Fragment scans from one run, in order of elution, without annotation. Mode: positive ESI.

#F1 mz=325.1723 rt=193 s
strong (>30%): 136.0760 164.0705
medium (5-30%): 163.0402 173.0575 182.0826 201.0617 217.0541 263.0667 307.1510 323.1501
weak (<5%): 122.0647 221.0357 249.1477 281.0770

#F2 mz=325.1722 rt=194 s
strong (>30%): 136.0763 164.0714
medium (5-30%): 83.0845 105.0714 123.0438 137.0850 147.0814 161.0596 182.0810 185.1073 263.0704 281.0475 307.1499 323.1866

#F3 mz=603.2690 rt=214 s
strong (>30%): 245.0708 263.0816 415.1642
medium (5-30%): 227.0605 264.0849 281.0871 416.1670 417.1752 433.1757
weak (<5%): 147.0440 228.0618 246.0761 265.0850

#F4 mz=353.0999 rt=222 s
strong (>30%): 225.0920 226.0940 267.1029 343.0873 344.0876 353.0975
medium (5-30%): 221.0954 249.0424 249.0920 253.0853 267.0571 295.0970 325.0741 326.0794

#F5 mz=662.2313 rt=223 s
strong (>30%): 295.0971
medium (5-30%): 267.1024 296.1008 313.1073
weak (<5%): 249.0914 268.1053

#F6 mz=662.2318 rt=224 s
strong (>30%): 295.0975
medium (5-30%): 267.1030 296.1007 313.1082
weak (<5%): 268.1068 285.1139 297.1032

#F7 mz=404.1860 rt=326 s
strong (>30%): 130.0656
medium (5-30%): 131.0683 133.0666 161.1366 170.0624 177.1623 179.0718 197.0922 207.0942 261.0623

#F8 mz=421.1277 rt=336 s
strong (>30%): 361.1075
medium (5-30%): 303.0645 317.1176 346.0880 362.1120 421.1259
weak (<5%): 95.0857 133.1001 149.0270 173.1296 304.0705

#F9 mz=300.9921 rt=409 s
strong (>30%): 165.9784
medium (5-30%): 137.0078 153.0056 166.9846 167.9728 300.9929
weak (<5%): 109.0653

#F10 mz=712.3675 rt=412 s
strong (>30%): 712.3632
medium (5-30%): 123.0417 209.0789 353.2626 411.2180 652.4030 661.3953 661.9003 662.3947 662.9030 684.0765 709.3560 709.4551 709.8584

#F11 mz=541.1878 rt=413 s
strong (>30%): 167.0350 193.0504 221.0442
medium (5-30%): 194.0527 222.0478 237.1086 538.3428
weak (<5%): 153.0553 165.0603 181.0830 401.1411 411.2230 463.2803 539.2870

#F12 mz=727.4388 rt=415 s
strong (>30%): 727.4390
medium (5-30%): 89.0605 133.0857 237.1100 253.1527 683.4083 683.9070
weak (<5%): 177.1175 181.0887 385.1917 724.4413 725.3640 725.4372 725.5007

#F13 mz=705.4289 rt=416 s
strong (>30%): 705.4207
medium (5-30%): 102.0690 133.0865 137.0611 702.4048 703.3690
weak (<5%): 123.0430 177.1110 197.0833 237.1145 247.2077 311.1462 327.1475

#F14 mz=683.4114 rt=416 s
strong (>30%): 683.4175
medium (5-30%): 121.0640 123.0423 137.0575 161.0953 211.0921 353.2643 557.2946 558.3008 680.4119 681.3514
weak (<5%): 124.0822 237.1048 681.4651

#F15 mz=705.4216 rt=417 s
strong (>30%): 705.4193
medium (5-30%): 95.0860 99.0461 123.0412 123.1191 385.1910
weak (<5%): 703.3727

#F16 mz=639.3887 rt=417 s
strong (>30%): 123.0431 124.0818 133.0868 166.0901 177.1107 179.0689 209.0795 223.0949 323.1546 381.1776 456.2328 636.8782 637.3904 637.4407

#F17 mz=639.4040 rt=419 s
strong (>30%): 639.4082
weak (<5%): 123.0424 133.0869 237.1148 265.1108 295.1497 311.1458 313.1542 319.2298 335.1768 337.1625 367.1847 636.3701 637.3960

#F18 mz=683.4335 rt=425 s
strong (>30%): 683.4344
weak (<5%): 111.0817 123.0775 164.9212 165.0449 179.0722 221.1135 323.1437 323.2006 375.2559 385.1772 681.4028

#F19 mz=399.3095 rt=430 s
strong (>30%): 399.3099
medium (5-30%): 121.0636 147.0830 209.0768 237.1080
weak (<5%): 109.1014 123.0802 137.0600 201.0970 219.1774 339.2236 343.2193 397.2961

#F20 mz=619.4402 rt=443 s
strong (>30%): 322.2729 477.9911 540.0081 558.0184 619.4404
medium (5-30%): 289.9481 290.9289 323.2784 393.9729 413.9810 415.9715 455.9891 475.9953 541.0066

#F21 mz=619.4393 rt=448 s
strong (>30%): 540.0066 619.4383
medium (5-30%): 393.9697 413.9802 415.9705 455.9872 475.9913 477.9895 558.0170
weak (<5%): 289.9430 351.9597 373.9630 457.9812 541.0158

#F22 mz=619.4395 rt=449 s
strong (>30%): 540.0070 619.4409
medium (5-30%): 331.9523 393.9731 413.9768 415.9715 455.9886 475.9938 477.9880 541.0031 558.0172
weak (<5%): 289.9423 351.9600 373.9656

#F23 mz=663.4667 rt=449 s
strong (>30%): 663.4617
medium (5-30%): 137.0592
weak (<5%): 135.1177 399.2060 477.3444 661.4625

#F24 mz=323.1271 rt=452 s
strong (>30%): 156.1386 186.2238 209.0802 235.1300
medium (5-30%): 100.0749 121.0623 179.0721 193.0853 321.1710

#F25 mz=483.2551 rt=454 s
strong (>30%): 119.0881 123.0422 161.0993 195.1022 209.0799 223.0973 237.1071 289.1746 295.1471 349.1677 351.1837 363.1791 481.3335 481.3701

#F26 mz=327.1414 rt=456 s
strong (>30%): 186.2213
medium (5-30%): 77.0043 121.0617 159.0323 179.0714 187.2254 237.1116 303.1815

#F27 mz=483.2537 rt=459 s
strong (>30%): 223.0915 237.1083 481.2548 481.3643
medium (5-30%): 137.0539 163.0708 191.1096 195.0991 197.0811 253.1391 295.1498 299.0554 351.1791 480.3464

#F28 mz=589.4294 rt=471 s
strong (>30%): 589.4283
medium (5-30%): 123.0423 137.0576 197.0831
weak (<5%): 141.0955 223.0932 251.1340 255.1205 309.1710

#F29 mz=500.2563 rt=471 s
strong (>30%): 111.0804 183.0650 237.1131 497.3583 498.3602
medium (5-30%): 95.0848 123.0395 163.0747 167.0326 197.0784 253.1131 295.1466 309.1652 325.1586

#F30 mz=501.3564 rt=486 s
strong (>30%): 501.3555
medium (5-30%): 123.0421 123.0811 137.0554 195.1009 237.1105 269.1350 295.1487 445.3331 498.2836 498.3575 499.2982 499.3428 499.3708

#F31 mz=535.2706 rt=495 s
strong (>30%): 535.2698
medium (5-30%): 181.0832 476.2585
weak (<5%): 123.0407 197.0774 209.0773 211.0903 237.1124 255.1182 295.1525 329.0928 533.3128 533.3444 533.4138

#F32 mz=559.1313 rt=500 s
strong (>30%): 559.1320
medium (5-30%): 123.0413 137.0586 177.0909 179.0655 209.0808 237.1087 251.1260 295.1512 301.2119 309.1635 357.0797 556.3266 557.2819

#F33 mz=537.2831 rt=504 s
strong (>30%): 535.2753 537.2859
medium (5-30%): 123.0426 179.0665 195.0997 197.0775 223.0595 235.1287 237.1097 287.0087 355.0662 435.2178 509.2931 535.3317

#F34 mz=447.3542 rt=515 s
strong (>30%): 447.3572
medium (5-30%): 107.0864 109.1026 121.1012 175.1506 237.1153 395.3306 445.3311 445.3623
weak (<5%): 105.0726 161.0957 167.0703 273.1852 282.2779

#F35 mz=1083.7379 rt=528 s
strong (>30%): 1083.7415
weak (<5%): 237.1090

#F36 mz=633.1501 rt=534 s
strong (>30%): 633.1502
medium (5-30%): 357.0694
weak (<5%): 123.0427 137.0553 181.0824 195.0968 223.0647 237.1078 285.0111 293.1715 301.0582 323.1476 329.1587 631.4617

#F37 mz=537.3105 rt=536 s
strong (>30%): 537.3110
medium (5-30%): 123.0416 163.0718 179.0687 181.0836 195.0985 235.1338 237.1086 251.1247 293.1363 295.1579 307.1539 535.2872 535.4076

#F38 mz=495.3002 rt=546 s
strong (>30%): 495.2993
medium (5-30%): 123.0435 137.0578 177.0885 179.0699 181.0874 193.0839 209.0778 221.1187 235.1284 237.1080 251.1270 307.1532 493.2232

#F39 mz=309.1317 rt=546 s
strong (>30%): 88.0754 97.1023 102.0912 121.0607 121.0998 123.1178 158.1597 173.0973 179.0657 237.1125 249.1109 251.1261 307.1503 309.1274

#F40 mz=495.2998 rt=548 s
strong (>30%): 495.3003
medium (5-30%): 123.0422 179.1040 181.0842 223.0937 237.1105 251.1277 267.1241
weak (<5%): 121.0625 195.1001 209.0842 235.1309 367.1694 493.2617

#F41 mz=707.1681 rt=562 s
strong (>30%): 707.1707
medium (5-30%): 123.0429
weak (<5%): 137.0590 153.0519 191.0647 197.0800 209.0766 224.0685 255.1169 287.0065 295.1566 355.0691 356.0715 357.0671

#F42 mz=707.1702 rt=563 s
strong (>30%): 707.1693
weak (<5%): 123.0418 137.0575 197.0802 211.0942 225.0592 293.1357 295.1545 299.0610 343.0165 357.0721 369.1920 705.3800 705.5131

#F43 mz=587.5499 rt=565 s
strong (>30%): 587.5480
medium (5-30%): 123.0418 137.0572 181.0837 193.0825 197.0797 209.0787 237.1092 251.1240 585.4860
weak (<5%): 250.1786 253.1394 311.1479 585.3724

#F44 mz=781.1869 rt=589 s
strong (>30%): 781.1891
medium (5-30%): 181.0860
weak (<5%): 123.0400 137.0553 237.1092 251.1348 255.1184 299.0620 300.0622 355.0736 357.0675 367.1700 425.2119 777.5180

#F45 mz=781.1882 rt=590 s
strong (>30%): 781.1868
medium (5-30%): 355.0706
weak (<5%): 209.0770 265.1076 283.1184 299.0603 351.1740 356.0773 357.0682 358.0662 359.0261 421.2219 425.2197 778.5513

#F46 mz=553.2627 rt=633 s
strong (>30%): 550.6282 551.6321
medium (5-30%): 123.0422 137.0575 181.0830 193.0837 209.0779 211.0954 235.1315 237.1103 251.1253 295.1537 551.3517 553.2596

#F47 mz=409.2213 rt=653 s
strong (>30%): 179.0677 179.1037 223.0941 237.1105 351.1769 409.2186
medium (5-30%): 123.0421 177.0910 195.1012 209.0791 277.1427 295.1557 349.1634 407.1994

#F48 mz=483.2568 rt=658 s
strong (>30%): 123.0419 181.0852 195.0991 209.0797 235.1317 237.1108 295.1526 481.2743 483.2578
medium (5-30%): 165.0529 179.0693 193.0825 223.0936 251.1262

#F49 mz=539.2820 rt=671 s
strong (>30%): 237.1112 282.2809
medium (5-30%): 123.0414 179.0670 181.0831 235.1305 251.1284 277.1411 281.2957 283.2845 295.1518 299.3052 537.2617 539.2825

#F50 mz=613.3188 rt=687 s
strong (>30%): 123.0409 181.0849 193.0829 195.0989 197.0788 209.0804 223.0949 226.9509 237.1092 251.1278 295.1520 311.1471 351.1828 611.3315

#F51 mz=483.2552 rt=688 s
strong (>30%): 123.0423 137.0582 179.0674 181.0820 193.0842 195.0985 209.0783 237.1112 251.1263 295.1528 483.2586
medium (5-30%): 179.1046 351.1762 481.2499

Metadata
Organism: Ceratotherium simum simum
MS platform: maXis
Preparation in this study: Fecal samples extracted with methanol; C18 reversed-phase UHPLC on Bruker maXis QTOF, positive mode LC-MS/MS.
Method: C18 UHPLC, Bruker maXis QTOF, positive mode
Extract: methanol
Material: feces
Project: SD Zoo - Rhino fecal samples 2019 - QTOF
